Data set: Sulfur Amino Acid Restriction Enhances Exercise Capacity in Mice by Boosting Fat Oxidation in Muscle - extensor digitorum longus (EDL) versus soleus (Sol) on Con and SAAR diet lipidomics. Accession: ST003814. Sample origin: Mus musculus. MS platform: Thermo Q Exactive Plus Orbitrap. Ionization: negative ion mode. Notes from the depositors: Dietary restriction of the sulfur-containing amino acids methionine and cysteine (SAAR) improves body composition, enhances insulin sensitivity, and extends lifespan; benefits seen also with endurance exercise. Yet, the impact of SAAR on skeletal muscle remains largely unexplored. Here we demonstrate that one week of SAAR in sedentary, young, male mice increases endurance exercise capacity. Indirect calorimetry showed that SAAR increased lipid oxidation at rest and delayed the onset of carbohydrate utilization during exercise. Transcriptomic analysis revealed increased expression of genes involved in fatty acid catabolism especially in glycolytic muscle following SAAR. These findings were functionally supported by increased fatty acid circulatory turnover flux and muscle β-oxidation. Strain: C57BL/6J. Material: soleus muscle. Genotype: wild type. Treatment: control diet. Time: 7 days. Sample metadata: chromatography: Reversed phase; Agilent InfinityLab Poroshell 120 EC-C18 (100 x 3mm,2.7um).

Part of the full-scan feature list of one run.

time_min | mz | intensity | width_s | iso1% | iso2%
6.99 | 207.139 | 4.3e6 | 11 | 15 | -
6.99 | 241.181 | 2.9e6 | 29 | 17 | -
6.99 | 209.155 | 1.8e6 | 11 | 13 | -
6.99 | 525.250 | 1.8e6 | 17 | 35 | -
6.99 | 257.176 | 1.7e6 | 17 | 16 | -
7.01 | 416.022 | 2.3e6 | 21 | 10 | -
7.01 | 353.197 | 1.7e6 | 11 | 22 | -
7.04 | 239.129 | 1.9e7 | 10 | 14 | 1
7.04 | 219.103 | 4.5e6 | 8 | 15 | -
7.04 | 341.234 | 2.8e6 | 13 | 23 | -
7.13 | 293.176 | 1.5e7 | 18 | 19 | 2
7.13 | 263.165 | 3.0e6 | 10 | 18 | -
7.13 | 299.165 | 2.4e6 | 8 | 18 | -
7.13 | 253.181 | 2.1e6 | 11 | 20 | -
7.13 | 401.302 | 1.3e6 | 11 | 21 | -
7.15 | 335.223 | 2.7e7 | 10 | 21 | 2
7.15 | 236.106 | 3.5e6 | 15 | 12 | -
7.15 | 315.197 | 3.4e6 | 8 | 21 | -
7.15 | 221.155 | 2.2e6 | 18 | 16 | -
7.15 | 371.199 | 1.9e6 | 8 | 23 | 30
7.15 | 496.064 | 1.8e6 | 11 | 22 | 93
7.15 | 225.186 | 1.5e6 | 8 | 16 | -
7.15 | 295.155 | 1.3e6 | 10 | 15 | -
7.15 | 395.244 | 1.2e6 | 11 | 26 | -
7.15 | 355.249 | 1.0e6 | 14 | 26 | -
7.18 | 265.148 | 7.5e7 | 11 | 13 | 4
7.18 | 297.153 | 1.9e7 | 11 | 17 | 4
7.18 | 311.223 | 3.2e6 | 33 | 17 | -
7.20 | 255.197 | 2.8e7 | 8 | 16 | 1
7.20 | 313.239 | 2.5e6 | 22 | 20 | -
7.22 | 285.150 | 2.0e6 | 10 | 19 | -
7.22 | 327.254 | 1.2e6 | 11 | 17 | -
7.22 | 323.223 | 1.2e6 | 21 | 23 | -
7.25 | 271.192 | 1.5e6 | 15 | 18 | -
7.25 | 327.197 | 1.4e6 | 8 | 20 | -
7.25 | 257.212 | 1.3e6 | 15 | 18 | -
7.29 | 333.207 | 3.6e6 | 39 | 21 | -
7.29 | 313.181 | 1.8e6 | 10 | 22 | -
7.29 | 329.213 | 1.7e6 | 10 | 26 | -
7.32 | 387.158 | 3.1e6 | 8 | 21 | 30
7.32 | 255.080 | 2.4e6 | 8 | 15 | 35
7.34 | 337.239 | 5.7e6 | 18 | 22 | 3
7.34 | 251.202 | 1.2e6 | 10 | 17 | -
7.36 | 285.207 | 3.4e6 | 17 | 17 | -
7.36 | 273.090 | 1.2e6 | 10 | 15 | 36
7.39 | 325.239 | 4.0e6 | 11 | 20 | 2
7.39 | 353.201 | 1.4e6 | 11 | 17 | -
7.39 | 279.162 | 1.0e6 | 43 | 15 | -
7.41 | 311.169 | 1.7e7 | 21 | 19 | 5
7.41 | 249.150 | 7.2e6 | 10 | 16 | -
7.41 | 331.192 | 2.4e6 | 24 | 22 | -
7.43 | 421.227 | 1.4e7 | 18 | 22 | 3
7.43 | 227.202 | 2.1e6 | 10 | 17 | -
7.43 | 313.079 | 1.1e6 | 10 | - | -
7.46 | 319.228 | 3.6e6 | 10 | 23 | -
7.50 | 401.187 | 3.3e6 | 10 | 27 | 4
7.50 | 299.223 | 1.4e6 | 11 | 18 | -
7.50 | 339.254 | 1.1e6 | 14 | 23 | -
7.55 | 383.281 | 2.5e6 | 13 | 24 | -
7.57 | 275.165 | 2.0e6 | 10 | 19 | -
7.57 | 267.197 | 1.5e6 | 13 | 17 | -
7.60 | 355.286 | 1.8e6 | 20 | 21 | -
7.62 | 293.179 | 6.9e6 | 10 | 14 | 4
7.62 | 271.228 | 4.5e6 | 32 | 17 | -
7.62 | 253.217 | 3.8e6 | 10 | 18 | -
7.62 | 283.228 | 2.4e6 | 13 | 18 | -
7.62 | 371.200 | 1.2e6 | 8 | 22 | 31
7.64 | 325.185 | 2.9e7 | 11 | 20 | 4
7.64 | 353.270 | 1.2e6 | 21 | 26 | -
7.69 | 315.197 | 4.7e6 | 21 | 22 | -
7.71 | 388.156 | 3.1e6 | 11 | 27 | 4
7.71 | 301.181 | 1.9e6 | 10 | 22 | -
7.74 | 295.228 | 1.8e6 | 18 | 22 | -
7.78 | 233.155 | 7.1e7 | 8 | 16 | 1
7.78 | 247.170 | 7.9e6 | 8 | 16 | -
7.80 | 313.181 | 6.7e7 | 10 | 22 | 2
7.80 | 277.181 | 4.8e6 | 10 | 20 | -
7.80 | 395.184 | 2.5e6 | 10 | 25 | -
7.80 | 474.022 | 2.5e6 | 8 | 22 | 82
7.83 | 297.244 | 2.3e7 | 10 | 20 | 2
7.83 | 275.165 | 4.8e6 | 13 | 21 | -
7.83 | 299.259 | 1.2e6 | 11 | 20 | -
7.83 | 337.206 | 1.0e6 | 11 | 14 | -
7.85 | 345.207 | 1.1e7 | 10 | 23 | 3
7.85 | 279.233 | 5.5e6 | 10 | 19 | -
7.85 | 482.349 | 1.8e6 | 10 | 30 | 5
7.87 | 327.197 | 2.3e6 | 10 | 24 | -
7.90 | 339.200 | 1.0e7 | 15 | 21 | 5
7.90 | 249.150 | 1.5e6 | 10 | 16 | -
7.94 | 269.212 | 1.1e7 | 54 | 18 | -
7.94 | 327.254 | 4.2e6 | 10 | 21 | 2
7.94 | 367.285 | 3.4e6 | 11 | 26 | 2
7.97 | 273.135 | 1.7e6 | 10 | 10 | -
7.99 | 311.260 | 4.5e6 | 8 | 21 | 2
8.01 | 602.347 | 1.5e6 | 14 | 34 | 6
8.04 | 255.233 | 7.6e6 | 10 | 18 | 1
8.04 | 626.347 | 5.7e6 | 10 | 36 | 7
8.04 | 458.349 | 1.8e6 | 10 | 27 | 6
8.06 | 317.212 | 7.4e6 | 11 | 21 | 2
8.08 | 341.270 | 1.9e6 | 10 | 22 | 5
8.11 | 425.328 | 1.6e6 | 13 | 28 | -
8.13 | 521.363 | 1.9e7 | 8 | 30 | 4
8.13 | 578.347 | 5.2e6 | 17 | 29 | 6
8.15 | 524.278 | 4.5e6 | 10 | 29 | 5
8.15 | 305.212 | 1.1e6 | 45 | - | -
8.18 | 397.332 | 1.0e6 | 11 | 25 | -
8.20 | 327.197 | 2.1e6 | 10 | 22 | -
8.22 | 281.249 | 7.9e6 | 10 | 19 | 2
8.22 | 315.197 | 4.2e6 | 11 | 22 | -
8.22 | 484.364 | 2.8e6 | 10 | 26 | 5
8.25 | 685.396 | 1.1e6 | 10 | 46 | -
8.27 | 221.155 | 2.1e7 | 10 | 15 | 1
8.27 | 257.155 | 1.5e7 | 8 | 19 | 2
8.27 | 299.259 | 6.7e6 | 32 | 20 | 2
8.27 | 325.275 | 1.6e6 | 14 | 22 | -
8.29 | 331.192 | 4.4e6 | 8 | 23 | 2
8.32 | 250.145 | 1.1e7 | 10 | 16 | 2
8.32 | 315.254 | 2.2e6 | 18 | 20 | -
8.36 | 554.347 | 5.0e7 | 10 | 29 | 6
8.36 | 480.310 | 2.7e6 | 10 | 25 | 4
8.36 | 636.350 | 2.1e6 | 11 | 31 | -
8.39 | 223.028 | 2.8e6 | 8 | - | -
8.39 | 307.228 | 1.1e6 | 13 | 22 | -
8.41 | 473.283 | 5.0e6 | 14 | 32 | 5
8.41 | 405.186 | 1.0e6 | 10 | 34 | -
8.43 | 337.275 | 1.2e6 | 13 | 22 | -
8.46 | 329.176 | 3.9e6 | 8 | 22 | 2
8.48 | 249.150 | 2.5e6 | 11 | 16 | -
8.50 | 452.279 | 2.4e6 | 10 | 23 | 4
8.53 | 339.291 | 1.5e7 | 10 | 23 | 3
8.53 | 345.207 | 1.1e6 | 10 | 23 | -
8.55 | 580.362 | 5.3e6 | 11 | 30 | 7
8.57 | 297.244 | 1.6e7 | 51 | 20 | 2
8.60 | 369.301 | 3.4e6 | 10 | 22 | 3
8.62 | 321.244 | 1.8e6 | 11 | 22 | -
8.64 | 409.333 | 1.6e6 | 11 | 26 | -
8.72 | 353.306 | 2.5e6 | 11 | 24 | -
8.76 | 271.171 | 7.2e6 | 10 | 20 | 2
8.76 | 213.186 | 2.8e6 | 14 | 13 | -
8.79 | 319.228 | 9.5e6 | 11 | 21 | 2
8.79 | 283.265 | 2.2e6 | 13 | 19 | -
8.79 | 383.317 | 1.2e6 | 10 | 22 | -
8.81 | 269.213 | 7.2e6 | 10 | 17 | 2
8.81 | 377.234 | 2.2e6 | 10 | 24 | -
8.86 | 316.147 | 1.3e6 | 11 | 23 | -
8.90 | 504.266 | 1.4e6 | 10 | 37 | 7
9.05 | 271.228 | 2.8e6 | 11 | 18 | -
9.05 | 223.029 | 1.4e6 | 10 | - | -
9.05 | 315.197 | 1.1e6 | 11 | 22 | -
9.09 | 449.328 | 1.2e6 | 10 | 36 | -
9.16 | 317.212 | 1.1e6 | 10 | 20 | -
9.19 | 582.378 | 3.4e7 | 10 | 32 | 7
9.19 | 664.381 | 1.6e6 | 11 | 34 | -
9.19 | 508.341 | 1.5e6 | 10 | 27 | 5
9.28 | 213.186 | 2.9e6 | 10 | 14 | -
9.31 | 297.186 | 1.2e7 | 10 | 22 | 2
9.35 | 381.338 | 9.7e6 | 10 | 27 | 4
9.35 | 480.310 | 3.8e6 | 10 | 27 | 4
9.35 | 751.577 | 1.3e6 | 14 | 49 | 38
9.35 | 778.596 | 1.2e6 | 14 | 49 | 13
9.40 | 411.348 | 2.1e6 | 13 | 29 | 4
9.40 | 298.247 | 1.4e6 | 10 | - | -
9.47 | 317.212 | 1.2e6 | 20 | - | -
9.49 | 285.186 | 4.7e6 | 8 | 18 | -
9.49 | 655.421 | 2.8e6 | 10 | 37 | 8
9.49 | 255.176 | 2.1e6 | 8 | 22 | -
9.49 | 451.379 | 1.4e6 | 13 | 30 | -
9.49 | 367.189 | 1.2e6 | 10 | 24 | -
9.49 | 237.165 | 1.1e6 | 8 | 16 | -
9.52 | 607.377 | 1.2e6 | 7 | 35 | -
9.52 | 691.398 | 1.1e6 | 8 | 40 | 50
9.54 | 299.202 | 3.8e8 | 11 | 22 | 2
9.54 | 395.189 | 2.0e6 | 10 | 24 | -
9.54 | 357.160 | 1.7e6 | 8 | 22 | 32
9.56 | 311.202 | 2.2e7 | 10 | 24 | 3
9.56 | 621.393 | 1.6e7 | 8 | 47 | 10
9.56 | 381.205 | 1.2e7 | 11 | 25 | 4
9.56 | 241.217 | 4.4e6 | 13 | 16 | -
9.56 | 599.411 | 4.2e6 | 7 | 46 | 12
9.56 | 633.393 | 2.2e6 | 8 | 40 | -
9.56 | 460.043 | 1.5e6 | 11 | 25 | 86
9.56 | 384.179 | 1.5e6 | 8 | 21 | -
9.56 | 943.583 | 1.3e6 | 7 | 68 | 18
9.56 | 433.332 | 1.2e6 | 10 | 35 | -
9.56 | 724.275 | 1.0e6 | 8 | 56 | 74
9.59 | 299.039 | 2.8e6 | 13 | 22 | -
9.59 | 395.353 | 2.3e6 | 11 | 26 | -
9.61 | 425.364 | 1.1e6 | 10 | 31 | -
9.61 | 299.361 | 9.8e5 | 11 | - | -
9.63 | 487.328 | 1.4e6 | 14 | 30 | -
9.66 | 635.408 | 5.0e6 | 7 | 43 | 12
9.66 | 613.427 | 1.7e6 | 7 | 49 | -
9.70 | 313.217 | 2.7e8 | 20 | 23 | 3
9.70 | 649.424 | 1.1e7 | 8 | 49 | 12
9.70 | 627.442 | 5.7e6 | 8 | 44 | 11
9.70 | 409.205 | 1.5e6 | 20 | 27 | -
9.70 | 371.176 | 1.3e6 | 10 | 18 | 28
9.73 | 395.220 | 9.1e6 | 20 | 25 | 4
9.73 | 643.494 | 1.2e6 | 7 | 34 | -
9.73 | 474.059 | 1.1e6 | 18 | 21 | 98
9.75 | 297.244 | 1.2e7 | 10 | 19 | 2
9.77 | 313.046 | 1.0e6 | 21 | - | -
9.80 | 227.202 | 5.9e7 | 8 | 15 | 1
9.80 | 309.205 | 1.6e6 | 8 | 21 | -
9.84 | 255.233 | 5.0e6 | 17 | - | -
9.89 | 637.424 | 3.5e6 | 10 | 44 | 9
9.89 | 277.217 | 2.9e6 | 13 | 21 | -
9.89 | 615.442 | 1.1e6 | 11 | 44 | 12
9.91 | 325.217 | 2.2e6 | 22 | 24 | -
9.98 | 742.632 | 1.8e7 | 8 | 48 | 12
9.98 | 715.613 | 1.4e7 | 8 | 47 | 36
9.98 | 839.619 | 3.1e6 | 11 | 53 | -
9.98 | 625.424 | 2.1e6 | 12 | 43 | 8
9.98 | 603.442 | 1.3e6 | 10 | 44 | 9
9.98 | 301.383 | 1.1e6 | 8 | 23 | -
10.01 | 739.657 | 1.8e7 | 8 | 46 | 13
10.01 | 981.860 | 1.9e6 | 10 | 64 | 24
10.05 | 299.259 | 4.1e6 | 10 | 21 | -
10.05 | 841.627 | 1.1e6 | 15 | 34 | 13
10.07 | 301.217 | 1.2e8 | 24 | 22 | 2
10.07 | 759.626 | 6.0e7 | 14 | 52 | 13
10.07 | 253.217 | 1.4e7 | 14 | 17 | 1
10.07 | 383.220 | 4.8e6 | 24 | 24 | 4
10.10 | 762.600 | 4.6e7 | 14 | 49 | 14
10.10 | 735.582 | 3.7e7 | 12 | 49 | 37
10.10 | 859.587 | 7.1e6 | 14 | 63 | 22
10.10 | 745.610 | 1.5e6 | 15 | 54 | 15
10.31 | 423.385 | 7.0e6 | 10 | 30 | 4
10.31 | 453.395 | 1.4e6 | 10 | 30 | 7
10.33 | 241.217 | 2.0e7 | 10 | 16 | 1
10.45 | 327.233 | 1.8e7 | 8 | 24 | 3
10.47 | 279.233 | 3.7e7 | 10 | 20 | 2
10.49 | 433.332 | 1.2e6 | 10 | 36 | -
10.59 | 381.229 | 1.3e7 | 10 | 25 | 6
10.59 | 441.250 | 9.0e6 | 10 | 30 | 5
10.59 | 417.206 | 3.2e6 | 10 | 26 | 36
10.59 | 437.400 | 1.1e6 | 11 | 31 | -
10.64 | 685.470 | 2.9e6 | 11 | 50 | 17
10.64 | 395.244 | 1.2e6 | 13 | 23 | -
10.64 | 449.255 | 1.1e6 | 10 | 29 | -
10.66 | 787.657 | 1.2e6 | 11 | 53 | 14
10.68 | 790.632 | 1.2e6 | 13 | 53 | 18
10.71 | 267.233 | 1.4e6 | 20 | 20 | -
10.75 | 303.233 | 1.0e8 | 15 | 22 | 2
10.75 | 283.264 | 5.8e6 | 15 | 20 | 3
10.75 | 385.236 | 5.4e6 | 15 | 24 | 3
10.75 | 329.249 | 4.1e6 | 10 | 24 | 3
10.75 | 629.456 | 1.4e6 | 8 | 45 | 10
10.80 | 661.542 | 1.2e6 | 7 | 49 | -
10.80 | 848.566 | 1.1e6 | 20 | 55 | -
10.82 | 417.322 | 2.3e6 | 8 | 29 | -
10.85 | 559.473 | 3.2e6 | 7 | 46 | 10
10.85 | 581.455 | 1.6e6 | 10 | 41 | -
10.85 | 613.541 | 1.5e6 | 7 | 48 | -
10.87 | 257.245 | 3.9e6 | 8 | - | -
10.87 | 258.251 | 1.8e6 | 10 | 30 | -
10.89 | 255.233 | 1.0e9 | 10 | 19 | 1
10.89 | 337.236 | 2.0e7 | 11 | 19 | 3
10.89 | 511.473 | 1.8e7 | 8 | 36 | 8
10.89 | 416.074 | 1.1e7 | 10 | 22 | 96
10.89 | 955.844 | 7.1e6 | 11 | 67 | 22
10.89 | 533.455 | 5.1e6 | 11 | 35 | 8
10.89 | 311.169 | 2.7e6 | 10 | - | -
10.89 | 325.184 | 2.5e6 | 11 | 23 | -
10.89 | 421.226 | 2.5e6 | 11 | 21 | -
10.89 | 265.148 | 2.3e6 | 10 | 12 | -
10.89 | 419.239 | 1.9e6 | 11 | 19 | -
10.89 | 615.458 | 1.8e6 | 11 | 37 | -
10.89 | 219.891 | 1.6e6 | 10 | - | -
10.89 | 221.889 | 1.5e6 | 10 | - | -
10.91 | 420.068 | 3.1e6 | 10 | 25 | -
10.91 | 305.248 | 1.8e6 | 11 | 28 | -
10.91 | 256.108 | 1.6e6 | 8 | - | -
10.94 | 935.875 | 1.0e6 | 12 | 76 | 36
10.96 | 945.573 | 1.1e6 | 8 | 69 | -
10.98 | 896.566 | 2.1e6 | 15 | 49 | -
11.03 | 297.280 | 4.4e6 | 15 | 20 | -
11.03 | 859.588 | 1.5e6 | 13 | 71 | -
11.05 | 267.233 | 1.8e6 | 10 | 21 | -
11.10 | 341.270 | 1.2e6 | 10 | 21 | -
11.17 | 281.249 | 6.5e7 | 10 | 20 | 2
11.17 | 363.252 | 2.0e6 | 10 | 21 | -
11.19 | 317.249 | 2.9e6 | 27 | 23 | 2
11.24 | 400.322 | 1.9e6 | 8 | 26 | 5
11.31 | 495.442 | 9.7e5 | 10 | 33 | -
11.34 | 465.431 | 4.7e6 | 11 | 32 | 6
11.36 | 331.265 | 1.5e6 | 10 | 24 | -
11.36 | 358.312 | 1.3e6 | 10 | 28 | -
11.48 | 269.249 | 6.4e7 | 10 | 19 | 2
11.48 | 351.252 | 1.7e6 | 10 | 23 | -
11.85 | 295.264 | 1.2e6 | 11 | 21 | -
11.88 | 491.224 | 2.5e6 | 10 | 34 | 42
11.90 | 455.248 | 1.9e7 | 10 | 37 | 10
11.92 | 924.597 | 1.5e6 | 8 | 57 | 18
11.95 | 325.311 | 4.1e6 | 17 | 23 | -
11.99 | 565.243 | 1.1e6 | 8 | - | -
12.02 | 445.109 | 2.2e6 | 14 | - | -
12.04 | 325.184 | 1.4e7 | 8 | 19 | 4
12.04 | 589.517 | 1.2e7 | 12 | 39 | 10
12.04 | 983.875 | 1.1e7 | 12 | 60 | 24
12.04 | 529.266 | 1.0e7 | 10 | 42 | 14
12.04 | 421.226 | 7.8e6 | 10 | 22 | 3
12.04 | 265.148 | 7.6e6 | 10 | 14 | -
12.04 | 671.521 | 3.7e6 | 12 | 44 | 5
12.04 | 286.282 | 2.4e6 | 10 | 32 | -
12.04 | 447.270 | 2.2e6 | 14 | 22 | -
12.04 | 740.660 | 2.1e6 | 17 | - | -
12.04 | 461.144 | 1.7e6 | 11 | - | -
12.04 | 963.907 | 1.6e6 | 12 | 69 | 30
12.04 | 895.771 | 1.3e6 | 12 | 70 | 16
12.04 | 458.145 | 1.3e6 | 10 | - | -
12.04 | 482.364 | 1.3e6 | 6 | 30 | -
12.04 | 473.282 | 9.7e5 | 22 | - | -
12.06 | 283.264 | 1.7e9 | 10 | 20 | 2
12.06 | 567.536 | 1.1e8 | 8 | 39 | 8
12.06 | 365.267 | 2.5e7 | 14 | 23 | 2
12.06 | 311.169 | 1.3e7 | 8 | 22 | 5
12.06 | 339.200 | 9.2e6 | 8 | 22 | 5
12.06 | 297.153 | 6.7e6 | 8 | 16 | 4
12.06 | 383.190 | 1.8e6 | 11 | - | -
12.06 | 293.177 | 1.6e6 | 15 | - | -
12.06 | 309.174 | 1.2e6 | 10 | - | -
12.06 | 287.994 | 1.1e6 | 38 | - | -
12.06 | 512.244 | 1.0e6 | 8 | 21 | -
12.06 | 299.201 | 1.0e6 | 15 | - | -
12.09 | 497.079 | 1.7e6 | 10 | 30 | 82
12.09 | 219.891 | 1.6e6 | 14 | - | -
12.11 | 444.106 | 1.1e7 | 14 | - | -
12.11 | 446.102 | 9.8e6 | 14 | 22 | 34
12.11 | 822.529 | 2.2e6 | 15 | - | -
12.11 | 221.889 | 1.5e6 | 14 | - | -
12.11 | 459.143 | 1.1e6 | 10 | - | -
12.13 | 283.117 | 5.9e6 | 12 | 19 | -
12.13 | 654.302 | 3.8e6 | 10 | 29 | -
12.13 | 715.613 | 2.6e6 | 8 | 46 | -
12.13 | 738.581 | 2.3e6 | 7 | - | -
12.20 | 695.631 | 1.4e6 | 11 | 48 | 14
12.23 | 369.301 | 1.4e6 | 8 | 22 | -
12.23 | 698.606 | 1.0e6 | 11 | 52 | 15
12.25 | 339.327 | 3.6e6 | 17 | 23 | 3
12.25 | 309.280 | 3.2e6 | 8 | 24 | -
12.27 | 311.296 | 7.2e6 | 8 | 22 | 2
12.27 | 745.503 | 2.1e6 | 10 | 45 | 15
12.30 | 715.600 | 6.4e6 | 11 | 47 | -
12.32 | 718.575 | 6.2e6 | 10 | 46 | 12
12.32 | 691.556 | 4.7e6 | 10 | 46 | 34
12.34 | 373.313 | 2.5e6 | 10 | 21 | 2
12.34 | 537.489 | 1.1e6 | 8 | 35 | -
12.41 | 507.478 | 3.8e6 | 10 | 36 | 7
12.41 | 654.303 | 3.4e6 | 10 | 31 | 6
12.46 | 386.343 | 4.4e6 | 8 | 28 | 4
12.46 | 759.570 | 2.5e6 | 13 | 47 | 11
12.60 | 762.531 | 3.0e6 | 13 | 43 | 12
12.62 | 860.545 | 1.9e6 | 11 | - | -
12.65 | 297.280 | 1.7e7 | 10 | 21 | 2
12.65 | 672.293 | 2.4e6 | 8 | 31 | 5
12.65 | 747.566 | 2.0e6 | 8 | 46 | 11
12.65 | 915.599 | 1.3e6 | 10 | 58 | 21
12.67 | 744.590 | 1.5e6 | 17 | 42 | -
12.69 | 741.616 | 1.8e6 | 21 | - | -
12.72 | 777.577 | 3.1e6 | 10 | 50 | 16
12.76 | 747.519 | 1.6e7 | 10 | 44 | 11
12.79 | 786.529 | 1.0e6 | 11 | 45 | -
12.86 | 909.549 | 7.8e6 | 11 | 60 | 20
12.86 | 861.550 | 4.2e6 | 10 | - | -
12.86 | 457.369 | 1.5e6 | 10 | 32 | -
12.90 | 836.545 | 2.8e7 | 10 | 52 | -
12.90 | 885.550 | 1.7e7 | 11 | 67 | 23
12.90 | 762.601 | 1.4e7 | 53 | 48 | -
12.90 | 788.545 | 8.2e6 | 15 | 47 | 13
12.90 | 859.588 | 2.6e6 | 39 | 66 | 22
12.90 | 918.547 | 1.0e6 | 10 | 63 | 19
12.93 | 839.619 | 1.0e6 | 34 | 58 | 23
12.95 | 812.545 | 3.0e6 | 10 | 51 | 13
12.97 | 459.327 | 1.5e6 | 14 | 36 | 5
13.02 | 834.529 | 1.8e7 | 11 | 50 | -
13.02 | 810.529 | 1.5e6 | 13 | 49 | -
13.04 | 734.310 | 2.6e6 | 8 | 31 | 6
13.07 | 844.550 | 1.8e6 | 11 | 60 | -
13.09 | 709.647 | 1.1e6 | 8 | 51 | 15
13.11 | 761.582 | 6.2e7 | 11 | 46 | -
13.11 | 723.663 | 2.3e7 | 10 | 48 | 13
13.11 | 726.637 | 1.2e7 | 10 | 48 | 12
13.11 | 699.618 | 9.4e6 | 10 | 45 | 36
13.11 | 367.358 | 4.4e6 | 14 | 28 | 4
13.11 | 823.624 | 2.1e6 | 19 | 64 | 25
13.11 | 773.533 | 1.5e6 | 13 | 48 | 13
13.11 | 625.427 | 9.8e5 | 10 | 44 | 10
13.14 | 818.534 | 4.1e6 | 8 | 54 | 17
13.14 | 687.542 | 1.1e6 | 10 | 51 | -
13.16 | 862.560 | 4.1e7 | 12 | 55 | 16
13.16 | 832.549 | 3.0e6 | 10 | 58 | -
13.16 | 734.477 | 2.5e6 | 10 | 45 | -
13.16 | 826.538 | 1.1e6 | 10 | 57 | 19
13.18 | 672.293 | 9.1e6 | 11 | 28 | 5
13.18 | 784.492 | 3.0e6 | 14 | 49 | 13
13.18 | 816.566 | 1.8e6 | 19 | 23 | -
13.18 | 797.602 | 1.7e6 | 22 | 43 | 18
13.18 | 944.563 | 1.0e6 | 14 | 58 | -
13.21 | 311.296 | 1.2e8 | 10 | 22 | 2
